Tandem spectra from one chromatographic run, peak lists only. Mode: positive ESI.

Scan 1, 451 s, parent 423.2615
237.059:4 199.005:16 181.998:5 180.994:100 162.983:36 152.999:47 134.987:12

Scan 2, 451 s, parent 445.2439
445.244:16 443.346:100 389.180:7 333.116:3 315.105:5 259.041:4 179.073:5

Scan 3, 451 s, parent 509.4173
507.324:7 465.392:3 441.166:8 385.103:4 367.092:6 327.208:6 297.201:5 296.703:28 296.201:100 283.182:4 274.186:7 239.154:4 221.145:4 205.097:5 183.213:5 180.995:5 177.117:29 134.093:5 133.089:79 127.152:4 117.093:4 113.134:4 99.118:4 90.066:4 89.062:75 87.045:6 85.103:17 71.089:7

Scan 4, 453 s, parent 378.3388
230.158:4 196.130:5 195.126:31 191.089:4 178.121:4 177.117:11 159.119:5 151.099:12 133.089:54 127.152:7 97.106:5 89.062:100 85.103:23 71.088:13

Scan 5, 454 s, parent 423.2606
237.058:4 199.005:17 181.998:4 180.994:100 162.983:37 152.998:51 134.987:11 133.089:2 89.062:4

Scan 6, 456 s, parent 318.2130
318.214:100 301.206:4 296.199:15 293.210:3 277.102:30 275.196:4 274.186:6 252.089:6 251.086:38 233.073:17 227.109:10 225.070:7 208.063:3 207.059:34 205.096:14 189.048:9 183.083:13 181.043:11 163.031:12 161.068:18 150.066:33 149.062:38 145.021:9 139.056:4 137.014:3 106.039:10 105.035:12 100.992:6

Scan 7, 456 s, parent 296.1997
296.199:95 293.207:7 278.110:8 277.101:54 275.196:9 274.187:14 252.172:9 251.086:100 234.074:5 233.075:53 231.059:5 225.071:15 207.058:64 205.096:31 205.040:4 189.048:14 183.082:45 181.044:21 163.032:33 161.068:59 147.054:5 145.021:18 139.055:13 137.016:8 119.004:12 107.081:5 105.039:5 100.992:6

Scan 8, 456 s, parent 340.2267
340.227:94 338.111:6 321.128:12 318.718:5 318.214:18 303.118:4 295.110:6 277.101:18 274.187:4 259.091:4 252.087:4 251.085:36 249.122:10 233.076:16 227.110:9 225.069:5 207.059:28 205.095:5 189.050:9 181.043:12 174.079:5 163.079:76 163.033:8 161.069:12 145.019:7 139.053:4 106.038:4 105.036:100

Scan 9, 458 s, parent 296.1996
296.200:100 277.099:46 275.195:8 274.185:8 252.179:5 252.087:6 251.084:38 251.051:5 233.076:21 225.070:11 215.026:5 208.064:7 207.059:56 205.097:36 197.015:12 189.048:15 183.080:23 181.044:23 163.031:31 161.068:27 148.063:11 145.018:12 139.054:20 137.013:8 119.004:6 105.038:5

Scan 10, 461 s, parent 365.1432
365.144:100 363.238:6 362.742:17 362.240:9 251.084:7 217.150:9 207.059:10 109.103:5 105.029:6 89.061:5

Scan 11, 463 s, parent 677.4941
677.495:100 675.449:1 635.407:1 367.154:1 366.147:8 365.143:35 338.113:3 337.112:19 184.075:1 133.089:1

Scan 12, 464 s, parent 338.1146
338.114:100 277.103:22 251.084:54 215.031:21

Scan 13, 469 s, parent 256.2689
256.269:100 116.108:3 102.093:13 88.077:10 74.063:3

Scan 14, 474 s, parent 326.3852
326.385:100 251.085:1 215.027:1 187.230:2 186.225:19 184.211:2 85.104:1

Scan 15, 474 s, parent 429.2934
427.346:100 427.266:5 226.084:7 225.080:54 207.069:13 197.084:17 179.073:47 169.087:4 161.060:6 159.119:5 151.079:55 147.118:4 133.102:5 127.039:4 125.100:23 125.063:6 107.088:5

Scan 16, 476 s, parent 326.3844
326.385:100 187.230:2 186.224:17 184.208:2 181.043:1

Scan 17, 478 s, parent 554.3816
554.383:100 552.872:1 552.362:3 551.873:3 551.380:6 551.331:1 537.440:1 505.344:3 447.298:2 313.209:1 307.150:1 232.140:2 177.118:2 175.137:1 133.089:4 89.062:4

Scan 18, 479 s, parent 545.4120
545.412:100 543.395:1 543.348:1 542.379:1 542.337:1 505.342:1 447.292:1 445.286:1 429.294:1 401.252:1 389.262:2 371.248:1 359.210:1 338.115:1 337.111:6 331.217:1 313.199:2 255.162:1 233.071:1 209.121:1 175.136:1 163.113:1 121.103:1 117.092:2

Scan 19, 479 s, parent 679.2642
677.494:31 367.147:2 366.146:22 365.143:100 338.115:10 337.111:44

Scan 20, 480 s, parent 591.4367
591.444:4 589.440:54 429.381:4 413.377:4 412.373:29 411.370:100

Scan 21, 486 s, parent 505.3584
505.359:100 503.392:36 503.291:3 502.388:91 501.387:2 337.171:3

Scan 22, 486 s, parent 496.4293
494.341:21 493.336:42 479.403:12 442.221:22 441.217:100 440.201:6 439.199:25 385.153:41 383.140:10 365.203:33 329.085:12 283.181:22 269.142:6 233.023:6 195.130:6 177.115:22 134.090:5 133.088:54 99.120:6 89.062:50 85.099:7

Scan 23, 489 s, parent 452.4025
450.312:55 449.311:100 437.346:21 418.353:15 417.345:23 239.152:24 177.119:23 159.120:18 133.088:84 89.061:81

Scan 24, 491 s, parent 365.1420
365.141:100 243.104:4 163.080:3 151.099:4 145.104:3 105.037:5 89.061:4

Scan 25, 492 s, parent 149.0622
149.065:11 106.045:8 105.036:100 95.049:11 77.041:16

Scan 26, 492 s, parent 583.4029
583.404:100 581.400:2 580.895:2 580.390:2 558.027:2 506.355:1 505.344:1 447.294:2 389.257:1 371.251:1 313.206:1 267.160:1 175.138:1 133.088:1 117.092:3 99.082:1 95.088:1

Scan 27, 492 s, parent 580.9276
579.358:11 563.387:11 483.380:7 449.202:10 447.303:15 389.261:8 337.115:9 331.215:9 319.061:23 313.201:7 295.085:7 291.064:6 267.154:9 264.002:9 262.998:100 244.984:9 235.002:24 233.175:9 227.133:6 216.989:8 198.998:7 186.127:7 180.991:22 149.063:11 117.093:17 115.076:9 99.081:7 73.066:7

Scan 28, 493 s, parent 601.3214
601.321:100 599.457:4 546.262:3 545.256:17 528.248:3 527.246:15 502.272:1 501.267:4 500.257:2 499.251:11 489.191:1 472.184:2 471.184:10 445.204:1 443.188:4 427.191:2 399.198:1 371.128:1 365.143:1 316.105:5 315.102:35 260.040:1 259.038:11 215.049:1 197.081:1 179.071:10 177.031:2 159.020:1

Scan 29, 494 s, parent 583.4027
583.401:100 581.397:4 558.022:4 450.205:6 376.133:3 320.066:11 319.064:11 293.117:4 265.003:10 264.002:40 262.999:84 245.991:9 244.989:19 237.055:7 236.007:11 235.004:37 220.014:4 219.009:8 217.999:5 216.993:9 207.009:4 199.004:12 191.013:5 182.995:4 181.996:8 180.993:57 162.983:9 152.998:8

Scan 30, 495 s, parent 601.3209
601.321:100 599.458:1 546.261:5 545.258:17 528.249:5 527.247:17 501.265:5 500.255:3 499.252:12 489.192:1 472.187:3 471.184:11 445.201:2 443.187:5 427.193:2 369.115:1 316.105:6 315.102:40 260.040:1 259.039:17 241.028:1 215.048:1 213.033:1 197.082:1 180.075:1 179.071:14 177.031:3 159.020:1

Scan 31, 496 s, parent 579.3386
449.201:6 393.137:5 375.127:4 347.130:2 337.075:3 319.063:15 293.120:3 291.068:4 281.010:4 275.072:3 264.002:9 262.999:100 244.989:20 237.056:9 236.007:3 235.004:36 219.009:9 216.993:8 199.003:9 191.013:3 181.995:2 180.992:47 162.982:8 152.997:8 145.006:2

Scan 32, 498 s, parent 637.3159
637.315:43 583.258:5 582.255:32 581.252:100 526.190:10 525.189:32 469.124:5 394.095:5 393.093:33 338.031:4 337.111:3 337.029:20 325.204:4 295.114:2 239.050:3 147.119:9

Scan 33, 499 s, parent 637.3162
637.314:39 635.423:2 583.258:7 582.254:30 581.251:100 581.188:6 526.191:9 525.188:35 469.126:7 449.158:2 394.095:4 393.093:40 338.029:4 337.108:4 337.029:26 325.200:4 295.110:2 239.050:5 189.168:3 147.119:8

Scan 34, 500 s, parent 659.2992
659.297:100 657.462:34 657.347:5 656.425:7 601.318:8 337.109:5 149.062:7 123.045:4

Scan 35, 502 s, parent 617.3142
617.315:100 615.446:5 614.431:5 613.927:8 561.251:16 558.024:23 540.015:70 487.174:4 477.996:29 476.001:11 455.994:12 415.977:9 413.984:9 393.976:12 389.177:10 351.963:5 333.112:4 331.956:7 331.095:7 316.105:4 315.101:33 289.947:4 275.032:6 269.142:20 259.039:12 179.070:10 177.031:7 167.068:5

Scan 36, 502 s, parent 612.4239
612.424:100 610.414:1 609.920:3 609.418:3 609.338:3 563.387:1 561.248:2 447.302:1 409.131:1 389.252:2 389.178:2 317.175:1 315.103:6 313.204:1 283.271:3 275.033:2 269.138:4 259.040:2 237.055:1 199.003:3 180.991:7 179.070:1 175.136:3 149.064:2 143.034:1 117.094:3 105.036:2 99.010:2

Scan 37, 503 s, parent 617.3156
617.315:100 615.439:5 614.439:8 613.929:5 561.250:14 558.023:27 543.241:7 540.014:79 477.996:26 476.002:13 457.992:4 455.994:16 415.977:8 413.982:10 393.976:14 389.175:13 351.971:5 333.109:6 331.959:6 331.098:10 315.103:24 289.946:5 275.034:9 270.145:4 269.140:22 259.037:12 179.070:11 167.070:5

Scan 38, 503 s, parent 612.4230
612.424:100 610.434:1 610.347:3 609.918:1 609.414:3 609.340:5 563.384:1 543.243:1 505.338:1 447.299:2 389.259:2 389.177:2 315.102:3 284.273:1 283.268:3 269.138:3 265.126:1 259.038:1 233.176:1 209.061:2 199.003:2 180.994:3 175.138:1 162.983:1 155.072:1 149.060:2 117.092:3 105.036:1

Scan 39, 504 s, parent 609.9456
608.429:23 607.421:31 607.359:29 563.386:51 553.266:20 505.343:62 448.301:22 447.302:64 418.256:21 417.241:39 409.132:32 389.252:61 343.172:22 331.216:23 291.227:23 284.269:29 283.269:76 265.124:33 233.180:29 215.132:22 209.064:81 186.126:49 180.991:93 175.136:84 157.107:47 117.093:100 99.009:22

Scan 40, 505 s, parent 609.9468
608.404:17 607.434:44 606.466:21 563.387:27 505.344:50 447.297:40 429.290:21 417.245:37 409.126:30 389.253:53 343.170:18 313.206:41 283.269:35 267.161:23 265.124:22 255.165:18 233.182:33 209.059:19 180.992:50 176.139:21 175.135:86 157.125:20 149.059:20 135.120:18 133.086:22 117.092:100 115.075:18 99.082:23

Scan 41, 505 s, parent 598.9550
563.382:37 545.257:25 527.243:31 505.345:47 499.253:29 487.337:16 471.177:16 447.298:54 429.290:20 389.258:54 371.239:17 365.139:17 331.217:20 315.101:57 313.201:32 259.035:23 255.158:16 233.181:21 199.003:17 180.992:61 179.070:16 177.115:32 175.135:69 133.087:33 117.093:100 115.078:15 99.009:18 89.061:22

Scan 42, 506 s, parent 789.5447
789.545:100 787.510:1 787.434:1 786.600:1 551.330:1 475.324:1 445.238:1 365.149:1 338.117:1 337.114:1 311.292:1 310.286:4 309.285:5 184.076:2 149.063:1 133.087:1

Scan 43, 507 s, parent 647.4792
647.479:33 645.451:3 338.113:14 337.110:100

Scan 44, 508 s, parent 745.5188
745.517:100 743.498:1 742.487:1 311.288:1 310.290:3 309.282:2 149.060:1

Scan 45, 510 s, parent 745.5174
745.517:100 743.536:1 743.473:1 743.426:1 742.504:1 365.130:1 310.287:3 309.284:2 184.077:1 154.998:1 149.062:3 133.087:2

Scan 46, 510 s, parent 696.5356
696.529:4 311.292:3 310.287:23 309.284:100 177.113:3 133.087:3 89.060:3

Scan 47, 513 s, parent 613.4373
613.436:100 611.917:12 611.417:17 610.341:1 317.179:1 311.290:1 310.287:1 309.278:1

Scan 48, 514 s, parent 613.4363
613.436:100 611.916:9 611.417:16 611.327:1 561.362:1 365.137:1 337.110:1 317.175:2 311.291:1 310.291:1 149.060:1

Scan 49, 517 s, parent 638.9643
637.370:28 636.427:62 635.421:71 621.433:21 563.384:36 545.375:13 506.341:13 505.339:38 448.304:14 447.295:53 429.285:12 389.256:46 338.116:14 337.107:43 331.215:18 325.202:44 313.197:17 309.287:37 297.286:44 255.159:15 233.179:45 186.127:16 175.136:54 157.123:21 157.105:29 117.092:100 115.079:19 99.081:19

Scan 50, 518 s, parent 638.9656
637.421:25 637.363:10 636.422:68 635.421:100 621.426:19 563.383:18 505.340:32 448.302:20 447.299:49 429.285:9 389.253:47 337.107:28 331.213:29 326.196:10 325.202:42 313.202:13 309.284:13 303.143:10 297.281:15 233.177:29 186.127:27 175.136:42 157.125:19 157.106:18 117.092:70 115.075:11 99.081:15

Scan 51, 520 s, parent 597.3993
597.399:100 574.900:6 574.400:5 447.296:3 337.113:2 261.133:3 149.065:3 133.086:3 115.077:3 87.046:6

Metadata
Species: Homo sapiens
Mass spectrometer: maXis
Preparation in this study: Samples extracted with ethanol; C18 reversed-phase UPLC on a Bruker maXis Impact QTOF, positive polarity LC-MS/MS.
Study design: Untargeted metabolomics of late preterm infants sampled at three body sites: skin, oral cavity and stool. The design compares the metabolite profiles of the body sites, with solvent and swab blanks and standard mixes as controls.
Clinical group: healthy late preterm infant
Material: oral cavity swab
Method: C18 RP-UPLC maXis Impact positive mode
Tags: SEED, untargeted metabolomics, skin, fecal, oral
